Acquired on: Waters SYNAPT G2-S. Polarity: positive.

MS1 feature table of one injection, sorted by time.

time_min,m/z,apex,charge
8.39,686.183,6.3e2,-
8.39,285.330,5.8e2,-
8.39,1130.295,5.3e2,-
8.39,488.206,5.3e2,-
8.39,180.100,8.8e2,-
8.39,364.135,7.4e2,-
8.39,356.110,5.8e2,-
8.39,577.244,4.5e2,-
8.40,493.221,4.7e2,-
8.40,762.205,4.4e2,-
8.41,152.069,8.8e2,-
8.41,480.209,4.6e2,-
8.41,276.086,4.6e2,-
8.41,761.198,4.3e2,-
8.41,363.153,4.2e2,-
8.41,324.147,8.7e2,-
8.41,1054.274,8.1e2,-
8.41,368.175,6.2e2,-
8.41,909.232,5.8e2,-
8.41,124.074,4.4e2,-
8.45,230.244,4.5e2,-
8.46,1129.297,5.8e2,-
8.46,375.095,5.5e2,-
8.46,338.137,4.9e2,-
8.47,275.091,7.3e2,-
8.47,457.223,6.1e2,-
8.47,312.151,4.9e2,-
8.47,1056.290,4.8e2,-
8.48,169.132,6.3e2,-
8.48,320.112,6.2e2,-
8.49,908.230,7.9e2,-
8.49,462.182,4.5e2,-
8.49,329.100,7.5e2,-
8.49,254.120,4.3e2,-
8.50,275.102,4.6e2,-
8.50,346.307,6.6e2,-
8.51,836.226,4.4e2,-
8.51,505.233,4.4e2,-
8.52,457.155,4.3e2,-
8.52,1054.286,7.2e2,-
8.52,1057.280,6.1e2,1
8.52,386.116,6.5e2,-
8.52,363.156,5.8e2,-
8.52,346.122,5.1e2,-
8.53,275.097,4.3e2,-
8.53,761.208,7.2e2,-
8.54,173.126,6.9e2,-
8.56,686.193,7.6e2,-
8.56,303.102,4.9e2,-
8.57,324.149,7.7e2,-
8.57,329.102,6.8e2,-
8.57,346.308,4.9e2,-
8.57,188.147,4.5e2,-
8.57,984.258,4.2e2,1
8.57,528.189,6.5e2,-
8.57,364.138,5.9e2,-
8.58,360.120,5.5e2,-
8.58,752.219,4.7e2,-
8.58,188.145,4.6e2,-
8.59,434.193,5.2e2,-
8.60,261.075,4.5e2,-
8.60,330.095,5.4e2,-
8.61,1054.276,8.5e2,-
8.61,444.172,4.3e2,-
8.62,270.141,5.5e2,-
8.62,381.072,4.2e2,-
8.62,568.386,5.3e2,-
8.63,375.097,4.6e2,-
8.63,501.193,6.0e2,-
8.63,338.138,4.5e2,-
8.63,194.099,4.4e2,-
8.69,149.024,7.3e2,-
8.69,365.104,6.0e2,-
8.70,173.126,8.8e2,-
8.70,980.249,5.5e2,-
8.70,422.188,7.1e2,1
8.70,240.229,6.8e2,-
8.70,326.375,6.5e2,-
8.70,462.200,5.2e2,-
8.70,206.992,4.5e2,-
8.70,162.110,6.9e2,-
8.70,135.042,6.4e2,-
8.70,195.116,4.8e2,-
8.71,409.174,6.0e2,-
8.71,723.356,5.3e2,-
8.71,241.269,7.6e2,-
8.71,506.209,5.8e2,-
8.71,510.248,5.3e2,1
8.72,195.119,7.6e2,-
8.72,268.296,6.9e2,-
8.72,409.181,4.5e2,-
8.72,304.078,4.5e2,-
8.72,303.083,4.2e2,-
8.73,324.142,8.7e2,-
8.73,286.306,4.4e2,-
8.73,710.195,4.2e2,-
8.73,550.238,6.0e2,-
8.73,527.273,4.2e2,-
8.73,752.224,7.7e2,-
8.73,440.191,6.0e2,-
8.74,391.145,6.3e2,-
8.74,374.337,4.8e2,-
8.75,907.233,4.7e2,-
8.76,325.206,5.3e2,-
8.76,485.197,5.1e2,-
8.77,685.188,7.8e2,-
8.77,909.253,7.4e2,-
8.77,270.141,5.8e2,-
8.77,213.095,4.6e2,-
8.78,598.305,4.8e2,-
8.79,359.122,8.1e2,-
8.79,242.282,6.4e2,-
8.79,200.089,4.5e2,-
8.80,532.235,5.7e2,-
8.80,356.112,5.0e2,-
8.80,261.076,4.3e2,-
8.80,183.192,4.3e2,-
8.80,440.199,4.7e2,-
8.80,281.045,4.2e2,-
8.81,351.150,8.1e2,-
8.81,483.248,5.8e2,-
8.81,361.136,4.5e2,-
8.81,110.070,4.3e2,-
8.81,516.533,4.2e2,-
8.82,674.305,4.9e2,-
8.82,533.224,4.4e2,-
8.82,592.241,4.2e2,-
8.82,836.223,5.8e2,-
8.82,532.229,5.7e2,-
8.82,275.101,5.1e2,-
8.83,173.127,7.3e2,-
8.83,528.255,5.9e2,-
8.83,230.244,5.5e2,-
8.83,510.247,4.9e2,1
8.83,309.005,4.2e2,-
8.83,391.149,8.1e2,-
8.83,378.160,5.8e2,-
8.84,400.137,6.9e2,-
8.84,409.175,5.9e2,-
8.84,328.115,5.2e2,-
8.84,405.162,5.2e2,-
8.84,352.210,4.6e2,-
8.84,1056.270,6.2e2,-
8.84,412.212,5.0e2,-
8.84,433.158,4.2e2,-
8.86,279.129,4.6e2,-
8.87,488.203,8.6e2,-
8.87,576.265,7.2e2,-
8.87,378.157,5.4e2,-
8.87,493.223,4.8e2,-
8.87,1056.281,8.2e2,-
8.87,599.291,4.5e2,-
8.87,611.175,4.3e2,-
8.88,339.222,6.6e2,-
8.88,537.258,5.9e2,-
8.88,610.170,5.0e2,-
8.88,984.262,4.7e2,-
8.88,686.183,6.9e2,-
8.88,416.150,5.0e2,-
8.88,182.090,4.7e2,-
8.89,277.115,5.2e2,-
8.89,603.268,5.0e2,-
8.91,236.088,5.3e2,-
8.91,1057.284,5.3e2,-
8.92,980.253,8.3e2,-
8.92,364.134,4.7e2,-
8.92,598.309,4.7e2,-
8.92,577.243,4.5e2,-
8.92,320.110,7.5e2,-
8.92,457.229,4.2e2,-
8.93,610.174,6.4e2,-
8.93,338.158,4.9e2,-
8.93,326.203,4.8e2,-
8.93,206.991,4.7e2,-
8.93,324.137,4.6e2,-
8.94,149.024,8.0e2,-
8.94,1131.298,4.8e2,-
8.96,684.199,7.9e2,-
8.96,489.200,6.1e2,-
8.96,170.975,5.3e2,-
8.96,277.115,5.2e2,-
8.96,183.191,4.4e2,-
8.99,280.116,6.4e2,-
8.99,128.069,4.8e2,-
8.99,983.268,8.4e2,-
8.99,528.255,6.8e2,-
8.99,275.091,5.5e2,-
8.99,303.085,5.0e2,-
8.99,417.156,4.2e2,-
9.00,440.199,5.5e2,-
9.00,362.366,8.5e2,-
9.00,183.082,6.1e2,-
9.00,361.135,5.8e2,-
9.00,485.199,4.4e2,-
9.01,391.145,7.6e2,-
9.01,304.081,5.4e2,-
9.01,363.159,4.4e2,-
9.01,1055.284,7.8e2,-
9.01,598.312,5.1e2,-
9.01,361.140,4.8e2,-
